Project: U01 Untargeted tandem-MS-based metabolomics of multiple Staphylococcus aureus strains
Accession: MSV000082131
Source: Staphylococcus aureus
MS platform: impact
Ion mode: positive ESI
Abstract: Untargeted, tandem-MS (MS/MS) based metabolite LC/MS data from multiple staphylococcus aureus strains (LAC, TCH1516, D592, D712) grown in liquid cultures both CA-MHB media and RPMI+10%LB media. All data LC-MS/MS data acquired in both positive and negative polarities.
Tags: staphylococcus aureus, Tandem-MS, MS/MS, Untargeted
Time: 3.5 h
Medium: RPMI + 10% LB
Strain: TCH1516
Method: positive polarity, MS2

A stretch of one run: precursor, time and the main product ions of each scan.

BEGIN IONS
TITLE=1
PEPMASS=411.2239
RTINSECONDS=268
84.0479 12
127.0855 27
167.0796 8
168.0830 11
169.1324 100
170.1347 13
195.0771 28
196.0744 9
197.1287 25
203.1077 9
213.0881 9
213.1269 7
215.1370 34
226.1575 10
241.0841 19
244.1284 7
251.0679 7
255.0988 12
292.1328 14
310.2067 14
338.1339 17
367.2320 22
END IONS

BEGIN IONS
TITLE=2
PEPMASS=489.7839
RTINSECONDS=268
86.0955 8
116.0686 10
134.0680 8
173.1281 52
174.1359 7
198.1222 19
225.1011 7
226.0825 8
226.1176 65
227.1196 13
229.1540 100
230.1586 13
243.1068 9
247.1540 11
312.1664 13
326.2064 49
340.1603 74
341.1616 8
408.2261 7
425.2392 9
426.2571 7
453.2431 37
END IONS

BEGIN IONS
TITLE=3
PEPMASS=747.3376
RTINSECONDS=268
147.1132 13
155.0874 3
183.1484 4
215.1372 5
217.0817 7
217.1350 4
226.1542 10
229.1548 8
230.1142 11
232.0626 8
244.1298 6
244.1656 100
245.1315 6
245.1656 13
312.1879 5
326.2065 4
329.1157 6
357.1126 30
358.1159 6
360.1943 4
428.2196 5
747.3394 93
END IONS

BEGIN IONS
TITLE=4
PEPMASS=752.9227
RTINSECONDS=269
173.1273 8
215.1382 100
216.1434 8
226.1180 29
229.1557 10
230.1119 11
308.1964 7
316.1867 10
340.1603 46
341.1623 8
409.2426 8
425.2481 11
426.2428 8
453.2432 41
522.2668 12
537.3054 10
620.3422 9
635.3535 17
638.3474 25
639.3560 8
653.3603 33
654.3625 9
END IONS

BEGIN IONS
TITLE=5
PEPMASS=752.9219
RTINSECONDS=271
173.1277 7
215.1392 100
216.1413 14
226.1187 23
230.1143 8
308.1981 9
316.1866 10
340.1613 52
409.2423 8
425.2481 18
426.2442 6
453.2441 30
454.2491 9
537.3030 9
540.2780 8
620.3397 7
635.3540 13
636.3393 6
638.3536 26
639.3552 9
653.3616 27
654.3638 9
END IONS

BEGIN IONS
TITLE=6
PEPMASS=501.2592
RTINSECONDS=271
120.0791 16
133.0590 12
136.0752 12
155.0829 38
173.1273 23
183.1481 41
204.1383 14
213.0871 35
215.1383 15
217.1326 18
230.0828 10
230.1136 100
231.1175 17
233.1293 14
245.1283 16
252.1322 19
261.1212 17
301.1926 11
337.2207 25
340.1643 14
365.2088 11
453.2492 14
END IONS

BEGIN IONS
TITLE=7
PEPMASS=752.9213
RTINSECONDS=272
173.1276 7
215.1384 100
216.1442 13
226.1177 28
230.1141 7
308.1956 8
316.1855 14
340.1618 47
341.1646 8
425.2469 13
453.2469 31
454.2488 8
522.2680 9
537.3000 10
540.2796 8
620.3414 9
635.3497 11
636.3384 8
638.3486 24
639.3508 9
653.3589 22
654.3668 10
END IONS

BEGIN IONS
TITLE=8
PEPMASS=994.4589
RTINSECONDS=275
233.1273 24
261.1223 51
262.1246 9
279.1327 9
358.1358 19
359.1254 10
376.1862 100
377.1906 17
489.2696 26
505.1993 24
506.1929 23
573.2682 8
591.2751 15
601.2668 14
602.2488 8
618.2881 58
619.2760 56
620.2718 10
878.3967 15
879.3916 23
880.3935 8
994.4537 44
END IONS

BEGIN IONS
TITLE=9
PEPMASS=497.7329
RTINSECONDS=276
116.0695 100
120.0798 25
133.0636 21
136.0768 83
157.0598 29
184.0723 25
185.0550 56
202.0812 23
226.1206 27
229.1550 22
230.0768 52
233.1299 74
244.0966 40
247.1031 26
248.0879 26
261.1222 42
279.1356 24
341.1139 24
358.1359 61
359.1202 43
460.1825 28
461.1720 25
END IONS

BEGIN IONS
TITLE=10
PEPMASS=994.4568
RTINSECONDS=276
233.1278 26
261.1246 64
262.1299 11
279.1395 10
358.1360 17
359.1220 22
376.1849 100
377.1886 21
489.2658 14
505.2023 26
506.1963 21
573.2653 13
584.2341 9
590.2964 10
591.2764 17
601.2639 14
618.2856 52
619.2744 52
620.2786 17
878.4056 13
879.3893 17
994.4598 37
END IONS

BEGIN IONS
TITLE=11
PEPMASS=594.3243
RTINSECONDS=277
136.0772 3
183.1415 3
197.1269 2
219.1161 2
229.1568 3
235.1440 2
245.1290 3
300.1171 2
317.1482 6
318.1313 3
326.2124 3
331.1634 2
334.1756 13
335.1702 3
337.2242 4
365.2185 2
366.2253 3
435.2383 5
481.2435 62
482.2457 15
483.2628 2
594.3246 100
END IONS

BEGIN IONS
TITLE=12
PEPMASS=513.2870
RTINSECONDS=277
120.0806 22
126.0545 6
167.1182 6
171.1489 23
181.0974 5
195.1128 14
199.1444 8
209.0921 7
217.1337 32
227.1030 7
233.1645 5
245.1142 100
246.1194 9
342.1815 43
343.1846 8
358.2129 12
427.2698 22
428.2723 5
455.2646 38
456.2672 10
472.2917 19
486.2707 8
END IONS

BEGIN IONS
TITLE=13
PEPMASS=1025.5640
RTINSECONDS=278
199.1439 2
245.1140 7
342.1817 8
355.1614 4
373.1720 6
455.2636 11
456.2679 3
472.2903 4
486.2663 3
555.3297 3
583.3228 32
584.3256 12
653.4003 10
654.4030 4
682.3924 4
781.4594 44
782.4609 18
783.4636 5
827.4282 100
828.4313 44
829.4362 11
1025.5670 65
END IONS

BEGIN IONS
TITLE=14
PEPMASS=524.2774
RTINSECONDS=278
120.0787 27
171.1487 82
172.1505 13
195.1127 21
199.1440 13
217.1319 32
229.1579 14
245.1162 100
246.1164 17
342.1788 43
343.1808 14
358.2119 20
376.6804 39
377.1819 12
425.2085 77
425.7113 33
427.2671 22
455.2678 40
456.2703 16
472.2918 14
480.2585 14
508.2486 20
END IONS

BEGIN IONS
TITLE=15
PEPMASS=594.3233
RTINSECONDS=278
155.0848 6
157.0542 3
167.0829 3
183.1478 9
199.1097 3
220.0925 3
229.1534 4
243.1448 3
244.1325 4
245.1207 3
318.1468 4
334.1700 12
337.2201 5
365.1754 3
365.2165 4
382.1612 4
481.2433 58
482.2478 19
483.2572 5
512.2975 3
577.3074 3
594.3277 100
END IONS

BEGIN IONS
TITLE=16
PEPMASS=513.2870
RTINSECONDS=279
120.0803 28
126.0543 9
167.1174 8
171.1487 26
195.1126 21
199.1444 8
209.0922 7
217.1341 35
227.1038 8
233.1657 8
245.1151 100
246.1172 10
342.1813 45
343.1827 10
358.2112 13
375.2396 5
427.2697 20
428.2748 6
455.2639 40
456.2681 11
472.2913 17
486.2713 6
END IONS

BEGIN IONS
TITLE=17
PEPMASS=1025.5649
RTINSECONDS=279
245.1155 5
342.1815 10
355.1600 4
373.1737 5
455.2662 11
456.2688 3
472.2914 3
486.2672 3
555.3311 3
583.3246 32
584.3259 12
653.4030 9
654.4053 4
682.3920 5
730.3752 3
781.4612 41
782.4634 17
783.4685 4
827.4300 100
828.4341 42
829.4379 11
1025.5688 59
END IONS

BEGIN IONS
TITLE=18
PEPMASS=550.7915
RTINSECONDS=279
120.0815 5
133.0598 7
136.0754 33
137.0773 5
155.0813 27
183.1488 28
211.1426 5
213.0863 22
217.1331 24
218.1365 5
230.1135 100
231.1160 10
235.1441 20
240.1695 10
245.1283 22
252.1346 15
263.1390 14
337.2237 50
338.2245 10
360.1923 5
365.2184 32
399.2050 10
END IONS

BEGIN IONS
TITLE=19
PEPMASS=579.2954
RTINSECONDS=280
120.0806 13
141.0982 5
167.0823 11
169.0972 15
183.1508 10
185.0923 8
195.0785 8
207.1158 7
212.1023 17
217.1343 6
229.1544 100
230.1572 12
235.1086 7
256.1305 8
283.1395 6
309.1472 12
316.1437 5
350.1350 8
419.2012 6
437.1714 7
534.2224 16
535.2129 6
END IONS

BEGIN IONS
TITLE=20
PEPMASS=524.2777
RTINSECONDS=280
86.0969 13
120.0799 31
126.0528 13
171.1492 51
172.1498 16
183.1484 14
199.1465 18
200.1416 14
217.1351 39
229.1533 82
245.1149 100
342.1874 35
355.1628 15
376.6856 21
377.1822 26
425.2077 81
425.7128 31
427.2716 17
455.2681 35
472.2978 13
473.2855 16
508.2389 19
END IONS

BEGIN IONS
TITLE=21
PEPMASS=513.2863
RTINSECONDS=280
120.0800 25
126.0551 9
167.1181 8
171.1492 26
181.0968 7
195.1127 21
199.1436 7
217.1336 32
227.1010 9
233.1639 6
245.1156 100
246.1216 10
342.1815 54
343.1835 12
355.1618 6
358.2097 16
375.2379 8
427.2708 21
455.2646 41
456.2688 10
472.2928 17
473.2944 7
END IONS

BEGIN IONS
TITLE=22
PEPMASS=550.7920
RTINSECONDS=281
133.0595 6
136.0754 28
137.0780 4
155.0815 27
183.1485 30
213.0872 23
217.1333 25
230.1135 100
231.1162 12
235.1437 26
240.1709 12
245.1277 16
246.1297 4
252.1341 25
263.1389 13
337.2216 41
338.2270 7
342.1791 4
360.1927 5
365.2190 27
366.2249 6
399.2004 12
END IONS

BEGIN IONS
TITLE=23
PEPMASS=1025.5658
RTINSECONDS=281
245.1168 6
342.1821 10
355.1620 5
356.1482 4
373.1726 4
427.2715 3
455.2673 11
456.2703 4
486.2682 3
555.3325 3
583.3240 28
584.3294 10
653.3981 8
682.3903 6
753.4712 3
781.4601 43
782.4598 17
783.4581 4
827.4269 100
828.4310 44
829.4351 13
1025.5602 56
END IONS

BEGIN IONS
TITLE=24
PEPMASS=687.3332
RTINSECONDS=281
167.0805 9
183.1478 5
184.1069 5
185.0918 6
189.0865 5
195.0756 4
212.1021 19
217.0817 26
229.1542 100
230.1573 14
288.1177 8
309.1416 7
314.1483 5
332.1568 5
343.1973 4
440.2496 17
441.2530 3
516.2076 7
534.2194 21
535.2221 6
605.2576 4
647.3062 6
END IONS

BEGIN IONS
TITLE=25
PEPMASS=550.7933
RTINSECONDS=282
133.0595 6
136.0758 27
155.0812 20
183.1496 25
184.1506 3
211.1448 3
213.0868 18
217.1342 21
218.1369 5
230.1134 100
231.1144 9
235.1431 19
236.1465 3
240.1707 9
245.1293 18
252.1336 16
263.1388 10
337.2232 46
338.2275 9
365.2175 23
366.2204 5
399.2012 11
END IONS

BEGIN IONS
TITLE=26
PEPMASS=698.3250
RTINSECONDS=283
167.0806 8
171.0743 5
183.1501 6
184.1086 5
189.0870 11
212.1029 17
217.0824 43
218.0877 5
229.1547 100
230.1576 17
288.1182 12
309.1427 7
314.1468 6
440.2516 13
441.2514 5
462.2331 7
534.2185 15
535.2294 5
554.7700 9
555.2678 5
575.3198 5
647.3015 6
END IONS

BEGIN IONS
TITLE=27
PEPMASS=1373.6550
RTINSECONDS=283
212.1030 10
229.1547 28
230.1593 4
440.2517 62
441.2526 19
534.2216 12
553.3353 12
605.2601 4
619.2671 4
647.3013 10
821.3339 11
822.3295 6
906.4235 6
907.4216 6
916.4071 15
917.4111 7
934.4149 77
935.4200 38
936.4217 10
1086.5640 5
1145.5110 11
1373.6537 100
END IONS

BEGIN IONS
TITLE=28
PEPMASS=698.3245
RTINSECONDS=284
167.0824 10
169.0970 6
171.0770 7
183.1510 5
185.0941 8
189.0871 21
212.1023 22
217.0827 44
229.1551 100
230.1593 15
288.1189 12
309.1450 8
343.2009 7
365.1772 5
419.1897 7
440.2503 16
441.2488 7
462.2322 6
534.2178 12
535.2197 6
554.7652 10
575.3201 5
END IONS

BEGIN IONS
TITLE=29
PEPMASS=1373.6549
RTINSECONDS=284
212.1032 16
229.1548 31
440.2494 71
441.2498 12
534.2186 11
553.3346 8
647.3107 5
755.3898 5
803.3297 5
821.3290 14
822.3260 5
906.4221 6
916.4039 15
917.4116 6
934.4150 63
935.4196 46
936.4238 11
1086.5511 8
1145.5082 11
1146.5232 10
1356.6500 5
1373.6580 100
END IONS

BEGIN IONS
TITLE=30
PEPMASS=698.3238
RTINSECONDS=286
120.0819 15
155.0779 11
157.0942 13
167.0793 13
183.1508 15
184.1070 11
189.0858 21
212.1033 13
215.1403 12
217.0795 69
229.1550 100
230.1586 21
288.1208 14
309.1459 13
349.1508 14
440.2472 17
462.2401 14
516.2097 22
534.2182 28
568.2914 11
662.1976 31
663.1949 15
END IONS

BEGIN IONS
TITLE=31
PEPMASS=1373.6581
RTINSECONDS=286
229.1581 21
440.2486 63
441.2536 18
454.1946 7
534.2101 15
553.3337 12
554.3390 8
619.3038 8
624.2500 29
646.2234 10
647.2961 9
821.3346 9
827.3604 12
907.4434 9
916.4114 23
917.4187 14
934.4139 58
935.4210 35
936.4272 11
1145.5154 15
1146.4805 11
1373.6606 100
END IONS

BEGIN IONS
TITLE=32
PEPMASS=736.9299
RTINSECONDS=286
116.0674 5
169.1310 5
197.1290 7
200.1395 11
212.1021 9
213.1236 100
214.1255 16
217.1346 6
229.1557 21
230.1191 5
230.1551 7
244.1286 7
245.1270 9
308.1965 6
326.2085 5
360.1974 8
361.2058 5
410.2074 7
440.2576 9
622.0327 5
638.3555 15
639.3592 5
END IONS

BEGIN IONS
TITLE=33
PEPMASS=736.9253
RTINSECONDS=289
197.1306 6
200.1390 7
213.1245 100
213.1560 11
214.1260 18
215.1339 6
217.1334 19
229.1559 7
245.1262 20
246.1239 7
263.1366 10
264.1338 5
308.1965 6
326.1682 5
326.2111 6
358.2177 5
360.1886 15
361.1966 5
409.2413 5
473.2781 5
523.2512 10
638.3476 13
END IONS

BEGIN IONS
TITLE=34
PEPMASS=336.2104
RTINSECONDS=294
86.0979 4
98.0580 9
103.0531 6
120.0804 100
121.0848 7
126.0554 18
132.0989 7
167.1179 19
169.1357 7
171.1488 56
180.1010 5
182.1164 8
195.1140 30
197.1268 9
199.1434 35
217.1331 33
218.1383 5
245.1284 11
263.1414 4
279.1729 8
294.1831 13
296.1972 6
END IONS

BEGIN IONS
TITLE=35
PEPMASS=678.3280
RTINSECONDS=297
183.1491 9
185.0897 26
199.0728 28
211.1495 12
212.1038 28
213.1234 21
229.1536 100
230.1601 11
245.1265 12
263.1387 11
267.1367 9
309.1446 14
332.1611 13
367.1606 10
419.1904 14
440.2455 14
468.2348 9
488.2085 14
516.2089 10
534.2192 30
535.2679 11
629.2896 10
END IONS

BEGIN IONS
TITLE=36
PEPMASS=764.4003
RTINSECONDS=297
147.0773 13
183.1504 7
213.0861 7
217.1251 7
227.1033 9
229.1522 5
230.1126 5
244.1302 100
245.1286 16
252.1359 6
263.1379 12
278.1422 5
282.1106 4
326.2069 6
337.2224 18
360.1942 10
365.2121 10
413.1989 6
464.2840 4
609.3357 8
656.3204 11
657.3222 5
END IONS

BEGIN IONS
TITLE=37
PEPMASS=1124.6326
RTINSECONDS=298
342.1803 8
344.1811 10
454.2291 5
455.2636 12
456.2713 4
472.2407 11
472.2871 4
486.2726 3
555.3310 3
583.3231 35
584.3270 13
585.3246 4
653.4012 9
654.4034 4
682.3956 5
781.4604 53
782.4625 25
783.4697 6
926.4978 100
927.4995 50
928.5015 15
1124.6328 94
END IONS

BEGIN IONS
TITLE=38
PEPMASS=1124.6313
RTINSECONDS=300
199.1435 3
342.1811 10
344.1821 10
454.2301 5
455.2665 13
472.2386 10
472.2919 4
555.3312 4
583.3243 40
584.3277 13
585.3234 3
653.3976 10
654.4028 5
682.3906 5
781.4570 54
782.4602 23
783.4608 6
827.4242 3
926.4935 100
927.4961 48
928.4976 13
1124.6261 91
END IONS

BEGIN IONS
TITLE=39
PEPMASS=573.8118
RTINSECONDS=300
120.0802 16
171.1494 100
197.1291 15
199.1079 52
199.1434 23
217.1324 50
227.1018 27
229.1192 25
245.1260 40
342.1798 42
343.1872 16
344.1799 51
425.2137 16
426.2144 31
427.2700 26
455.2635 51
456.2650 17
472.2957 23
474.7418 79
475.2412 37
486.2702 18
555.3303 17
END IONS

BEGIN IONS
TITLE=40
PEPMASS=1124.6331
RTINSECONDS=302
342.1810 13
344.1794 10
454.2285 3
455.2191 3
455.2628 13
456.2690 3
472.2398 8
472.2938 3
555.3306 5
583.3206 40
584.3260 16
653.4022 10
654.4055 4
682.3957 4
781.4587 52
782.4612 24
783.4652 6
827.4270 3
926.4951 100
927.4950 53
928.5001 12
1124.6322 93
END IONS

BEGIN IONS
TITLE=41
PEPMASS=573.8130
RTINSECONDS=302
171.1488 100
199.1068 43
199.1443 29
217.1310 34
227.1041 23
228.0996 20
229.1191 32
245.1266 62
247.1295 19
342.1780 27
344.1801 35
345.1829 23
426.2178 33
426.7261 22
427.2758 24
455.2613 36
456.2688 39
472.2951 25
474.7464 99
475.2478 56
475.7425 29
555.3286 21
END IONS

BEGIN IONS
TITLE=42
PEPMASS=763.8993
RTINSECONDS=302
147.0765 16
183.1493 9
217.1318 17
227.1075 9
229.1539 6
230.1128 17
244.1281 100
245.1307 12
251.1067 8
263.1388 17
300.1247 6
326.2068 6
337.2200 29
365.2132 15
401.1548 6
413.2067 6
511.2791 6
538.3584 7
609.3457 10
656.3256 14
759.4031 8
761.3579 6
END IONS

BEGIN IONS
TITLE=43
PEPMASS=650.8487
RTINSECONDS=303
155.0810 26
173.1303 41
183.1493 29
201.1243 77
202.1269 17
213.0871 16
215.1370 10
217.1335 20
230.1136 100
231.1177 15
235.1480 11
245.1249 15
300.1911 40
337.2235 42
338.2289 11
342.1962 10
365.2204 27
399.2032 11
484.2932 10
594.3340 28
609.3404 12
622.0424 10
END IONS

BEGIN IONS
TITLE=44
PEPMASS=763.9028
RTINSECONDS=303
130.0533 12
140.0685 9
147.0763 10
183.1476 11
186.0847 9
197.1304 12
212.0993 9
227.1036 10
229.1565 14
230.1139 20
244.1296 100
245.1324 19
263.1389 8
284.1225 7
326.2180 17
337.2267 19
365.2258 23
577.3049 9
581.3427 10
609.3438 12
638.3520 7
656.3207 10
END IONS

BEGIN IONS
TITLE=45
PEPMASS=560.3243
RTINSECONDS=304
120.0803 37
171.1474 36
183.1136 15
195.1138 29
199.1071 72
199.1472 23
217.1345 35
227.1058 46
229.1153 33
229.1552 16
245.1273 29
326.1723 17
342.1829 64
343.1878 24
344.1809 60
358.2138 46
427.2726 51
455.2634 100
472.2971 37
473.3011 17
486.2692 24
556.3223 19
END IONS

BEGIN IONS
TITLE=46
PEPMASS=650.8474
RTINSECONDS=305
120.0796 8
136.0752 24
155.0813 11
173.1291 27
183.1494 19
184.1513 9
201.1230 57
202.1322 9
213.0883 18
217.1331 11
230.1136 100
245.1297 15
252.1374 13
300.1862 20
301.1917 10
314.1819 9
337.2193 26
338.2184 10
365.2166 36
594.3245 10
609.3384 20
622.0234 14
END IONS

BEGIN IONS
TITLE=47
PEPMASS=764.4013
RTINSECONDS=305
136.0786 11
147.0770 31
155.0843 9
183.1537 9
227.1021 12
229.1554 21
230.1152 18
244.1304 100
245.1318 12
279.1333 7
282.1056 12
308.1928 10
326.2054 11
337.2245 25
360.1914 7
365.2152 14
397.2070 8
489.2459 7
651.3558 8
656.3194 14
659.8105 10
661.3085 11
END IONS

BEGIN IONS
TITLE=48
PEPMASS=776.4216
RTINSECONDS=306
169.1327 14
197.1279 16
229.1532 14
230.1162 23
231.1163 18
245.1138 100
246.1185 16
296.1987 31
331.1646 15
342.1760 10
395.2625 12
397.2400 10
427.2720 12
455.2623 13
472.2932 9
496.3140 11
555.3276 11
583.3260 37
584.3254 15
707.4022 16
708.4020 10
725.4113 14
END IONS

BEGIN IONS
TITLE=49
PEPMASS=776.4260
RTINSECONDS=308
169.1312 8
197.1277 14
217.1325 7
230.1114 24
245.1128 100
246.1155 19
296.1952 11
298.1757 6
331.1619 17
342.1813 10
355.1609 11
395.2681 13
397.2409 8
455.2625 15
496.3099 8
583.3195 29
584.3272 12
608.3311 8
626.3475 12
707.4068 11
725.4198 15
726.4174 8
END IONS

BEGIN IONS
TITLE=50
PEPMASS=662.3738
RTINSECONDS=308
169.1288 6
199.1065 12
209.0890 7
217.1327 8
230.1125 10
245.1134 100
246.1134 11
298.1765 26
342.1801 12
343.1827 8
355.1589 10
369.2451 6
397.2421 22
455.2608 14
468.3105 6
496.3138 28
497.3212 8
555.3243 6
583.3204 27
584.3217 14
593.3618 9
622.0309 6
END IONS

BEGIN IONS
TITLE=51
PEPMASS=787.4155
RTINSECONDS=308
140.0698 10
169.1317 16
197.1243 23
217.1321 15
230.1153 33
231.1161 12
245.1123 100
246.1160 14
296.1967 15
298.1706 11
331.1659 18
342.1831 18
397.2397 13
455.2598 14
473.3014 11
583.3211 24
622.3383 11
644.0112 11
673.3626 12
707.4013 10
708.4207 16
725.4144 17
END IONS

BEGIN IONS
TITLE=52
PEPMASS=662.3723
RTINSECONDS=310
148.0582 5
171.1129 6
181.0947 5
199.1090 7
242.1515 5
245.1136 100
246.1116 8
296.1985 5
297.6899 5
298.1761 14
299.1753 7
342.1831 13
369.2523 7
397.2449 19
455.2614 11
468.3165 6
496.3114 16
497.3108 7
555.3351 8
583.3243 17
584.3256 8
622.0320 15
END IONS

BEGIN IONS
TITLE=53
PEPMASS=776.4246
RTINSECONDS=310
202.1193 11
229.1540 17
230.1147 10
245.1133 100
246.1135 13
263.1375 15
296.1992 28
331.1613 18
358.2071 10
373.1688 14
395.2624 18
397.2410 10
409.1971 10
428.2356 10
455.2686 12
474.2794 11
555.3189 15
583.3267 34
584.3165 16
626.3409 14
707.4189 10
725.4081 22
END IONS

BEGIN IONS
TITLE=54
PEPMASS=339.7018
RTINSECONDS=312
116.0726 6
153.0982 6
155.1040 9
161.1363 6
179.0879 6
183.1334 7
185.1105 21
186.1133 5
188.8755 4
195.0347 6
195.0941 8
206.0987 5
212.1192 100
213.1170 7
214.1268 4
223.0891 9
235.0489 7
276.1531 6
280.1819 5
301.0254 5
322.1077 7
325.2000 15
END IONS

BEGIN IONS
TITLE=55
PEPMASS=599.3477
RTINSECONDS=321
126.0520 15
169.1340 19
195.0797 22
197.1283 50
202.1149 17
213.0890 16
217.1316 33
229.1541 22
230.1131 57
245.1260 29
247.1198 12
279.1683 20
296.2008 48
298.1762 23
331.1577 18
376.2219 32
395.2708 16
397.2476 14
412.2245 14
473.2777 100
474.2857 43
496.3040 12
END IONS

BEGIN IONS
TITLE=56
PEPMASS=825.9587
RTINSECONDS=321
197.1271 16
199.1110 21
213.0879 15
227.1027 37
229.1165 16
230.1123 42
280.1645 15
342.1794 17
344.1844 100
455.2674 21
496.3103 16
509.2750 12
583.3226 62
584.3202 18
608.3498 12
626.3611 18
682.4081 12
697.4282 13
707.4104 23
725.4133 22
725.4332 23
822.4567 14
END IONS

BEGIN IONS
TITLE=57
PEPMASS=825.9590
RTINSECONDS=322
169.1338 11
197.1289 19
199.1102 15
227.1023 33
229.1171 12
230.1162 26
296.1975 20
331.1637 20
342.1819 13
344.1829 100
345.1875 12
395.2688 12
397.2482 15
427.2700 11
455.2724 21
583.3246 38
584.3267 11
608.3436 13
626.3494 18
707.4160 15
725.4223 35
726.4285 13
END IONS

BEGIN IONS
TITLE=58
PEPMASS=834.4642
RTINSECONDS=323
197.1293 16
199.1066 24
201.1228 12
227.1071 31
229.1206 14
230.1156 29
247.1287 20
296.1935 20
298.1776 15
326.1656 13
331.1620 32
344.1815 100
345.1865 23
395.2604 16
455.2594 22
472.2801 20
496.3204 12
583.3228 36
584.3224 19
707.4111 19
725.4125 24
726.4251 18
END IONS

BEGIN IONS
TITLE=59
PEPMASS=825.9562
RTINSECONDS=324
197.1255 24
199.1098 30
227.1039 45
229.1170 19
230.1142 52
296.1982 34
297.1993 11
331.1630 35
342.1807 14
344.1816 100
345.1846 23
395.2626 18
455.2659 30
472.2968 17
473.2968 10
583.3216 52
584.3334 11
626.3483 14
707.4016 17
708.3993 19
725.4127 36
726.4144 23
END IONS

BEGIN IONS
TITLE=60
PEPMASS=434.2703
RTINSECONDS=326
120.0786 22
169.1346 54
170.1359 9
171.0442 58
181.0655 12
184.1365 8
195.1137 18
197.1292 88
199.0752 72
200.0800 9
245.1306 13
279.1716 7
294.1761 11
296.1962 100
297.2021 14
342.1786 7
365.2566 7
367.2706 14
393.2443 20
394.2478 6
395.2655 68
396.2704 13
END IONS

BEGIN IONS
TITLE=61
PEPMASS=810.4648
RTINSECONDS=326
195.1144 5
197.1254 6
200.1371 6
227.1031 7
228.1267 6
229.1551 10
263.1378 29
264.1441 9
300.1909 5
360.1917 100
361.1931 19
362.1884 5
422.2418 6
472.3130 8
582.6970 5
622.3292 7
638.3481 8
639.3455 5
643.3218 5
659.3431 5
671.1017 5
736.4362 6
END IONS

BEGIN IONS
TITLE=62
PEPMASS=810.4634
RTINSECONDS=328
116.0749 6
183.1504 10
195.1156 11
200.1415 11
213.9839 5
229.1219 6
230.1105 9
234.1276 5
244.1302 21
263.1383 19
308.2012 10
309.1442 5
360.1944 100
361.1893 15
362.2059 7
365.1401 6
426.2730 5
440.2379 5
467.2786 5
537.3063 7
581.8561 6
638.3543 9
END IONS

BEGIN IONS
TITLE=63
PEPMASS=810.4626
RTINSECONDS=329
167.1241 6
169.1336 9
197.1319 6
229.1534 10
244.1288 14
245.1246 8
263.1390 25
264.1439 11
326.1904 9
344.1769 6
360.1911 100
361.2002 21
393.1947 6
455.2663 6
459.2554 9
537.3049 6
538.4741 6
583.3129 6
638.3441 7
639.3491 9
674.2533 6
794.0823 6
END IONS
